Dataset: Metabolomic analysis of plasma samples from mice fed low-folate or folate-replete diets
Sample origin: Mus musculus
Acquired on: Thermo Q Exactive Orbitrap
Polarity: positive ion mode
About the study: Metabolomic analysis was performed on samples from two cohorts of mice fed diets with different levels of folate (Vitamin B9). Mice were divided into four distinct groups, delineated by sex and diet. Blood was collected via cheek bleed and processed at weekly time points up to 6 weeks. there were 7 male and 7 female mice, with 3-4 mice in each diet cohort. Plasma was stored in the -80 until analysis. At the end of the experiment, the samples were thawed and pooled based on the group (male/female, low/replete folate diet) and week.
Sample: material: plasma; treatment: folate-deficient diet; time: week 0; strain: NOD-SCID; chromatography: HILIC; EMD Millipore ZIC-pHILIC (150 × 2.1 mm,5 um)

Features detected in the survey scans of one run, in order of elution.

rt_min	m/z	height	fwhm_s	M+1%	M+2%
7.13	302.154	2.4e5	17	-	-
7.13	87.511	2.4e5	20	-	-
7.13	212.081	2.1e5	13	-	-
7.13	86.951	1.8e5	9	-	-
7.13	805.553	1.6e5	29	-	-
7.15	768.906	7.1e5	28	-	-
7.15	835.017	6.3e5	7	-	-
7.15	257.074	3.9e5	13	-	-
7.15	212.176	2.6e5	19	-	-
7.15	827.117	2.1e5	21	-	-
7.15	170.100	1.8e5	7	-	-
7.15	867.107	1.7e5	15	85	-
7.15	794.603	1.4e5	11	-	-
7.15	87.175	1.4e5	54	-	-
7.15	89.729	1.2e5	27	-	-
7.15	396.168	1.1e5	12	-	-
7.17	871.132	9.8e5	29	-	-
7.17	283.126	4.3e5	16	-	-
7.17	985.475	3.6e5	12	-	-
7.17	80.049	2.5e5	16	-	-
7.17	89.618	2.1e5	7	-	-
7.17	758.740	2.0e5	7	-	-
7.17	317.110	2.0e5	15	-	-
7.17	207.019	1.6e5	20	-	-
7.17	984.973	1.5e5	11	-	-
7.17	763.593	1.5e5	16	-	-
7.17	781.376	1.4e5	7	-	-
7.17	175.090	1.3e5	13	-	-
7.17	182.048	1.2e5	13	-	-
7.17	216.123	1.1e5	9	-	-
7.17	217.107	9.8e4	8	-	-
7.17	257.186	9.8e4	13	-	-
7.19	144.102	6.5e5	16	-	-
7.19	159.113	4.8e5	15	-	-
7.19	614.180	4.7e5	77	-	-
7.19	500.296	3.9e5	16	36	-
7.19	221.034	2.5e5	12	-	-
7.19	627.533	1.5e5	5	-	-
7.19	619.184	1.5e5	20	-	-
7.19	228.123	1.4e5	8	-	-
7.19	97.014	1.2e5	15	-	-
7.19	420.332	9.7e4	19	-	-
7.21	873.851	8.9e5	18	-	-
7.21	834.816	7.8e5	28	-	-
7.21	126.103	6.9e5	124	-	-
7.21	910.933	6.4e5	28	-	-
7.21	262.091	5.6e5	15	-	-
7.21	911.184	4.9e5	29	-	-
7.21	162.050	4.0e5	16	-	-
7.21	176.128	3.4e5	18	-	-
7.21	911.435	2.7e5	40	-	-
7.21	731.258	2.5e5	8	-	-
7.21	911.684	2.1e5	16	-	-
7.21	356.218	2.0e5	16	-	-
7.21	76.088	1.8e5	12	-	-
7.21	275.039	1.7e5	12	-	-
7.21	374.213	1.6e5	8	-	-
7.21	244.118	1.4e5	25	-	-
7.21	198.112	1.3e5	6	-	-
7.21	790.617	1.3e5	48	-	-
7.21	145.097	1.2e5	7	-	-
7.21	87.063	9.3e4	18	-	-
7.23	893.432	1.0e6	38	-	-
7.23	118.090	5.3e5	15	-	-
7.23	171.090	5.2e5	15	-	-
7.23	119.083	4.0e5	14	-	-
7.23	657.202	3.2e5	54	-	-
7.23	273.040	3.0e5	12	-	-
7.23	985.140	2.3e5	14	-	-
7.23	175.023	2.3e5	12	-	-
7.23	89.618	2.1e5	9	-	-
7.23	232.014	1.8e5	12	-	-
7.23	252.048	1.5e5	12	-	-
7.23	81.472	9.1e4	11	-	-
7.25	118.082	6.0e5	14	-	-
7.25	118.052	3.9e5	12	-	-
7.25	96.081	3.5e5	14	-	-
7.25	927.906	3.0e5	14	-	-
7.25	304.175	2.9e5	20	-	-
7.25	615.183	2.3e5	40	-	-
7.25	739.267	2.2e5	20	-	-
7.25	87.511	2.2e5	15	-	-
7.25	118.093	1.9e5	12	-	-
7.25	896.429	1.4e5	12	-	-
7.25	72.064	1.4e5	9	-	-
7.25	774.595	1.4e5	21	-	-
7.25	97.030	1.4e5	11	-	-
7.25	119.093	1.3e5	12	-	-
7.25	96.068	1.2e5	12	-	-
7.25	770.566	1.2e5	12	-	-
7.25	154.050	1.2e5	13	-	-
7.25	134.096	1.1e5	7	-	-
7.27	123.097	3.3e5	15	-	-
7.27	170.085	3.1e5	12	-	-
7.27	170.086	2.9e5	12	-	-
7.27	109.076	2.6e5	19	-	-
7.27	192.074	2.3e5	20	-	-
7.27	225.123	1.7e5	16	-	-
7.27	170.034	1.6e5	14	-	-
7.27	155.082	1.4e5	8	-	-
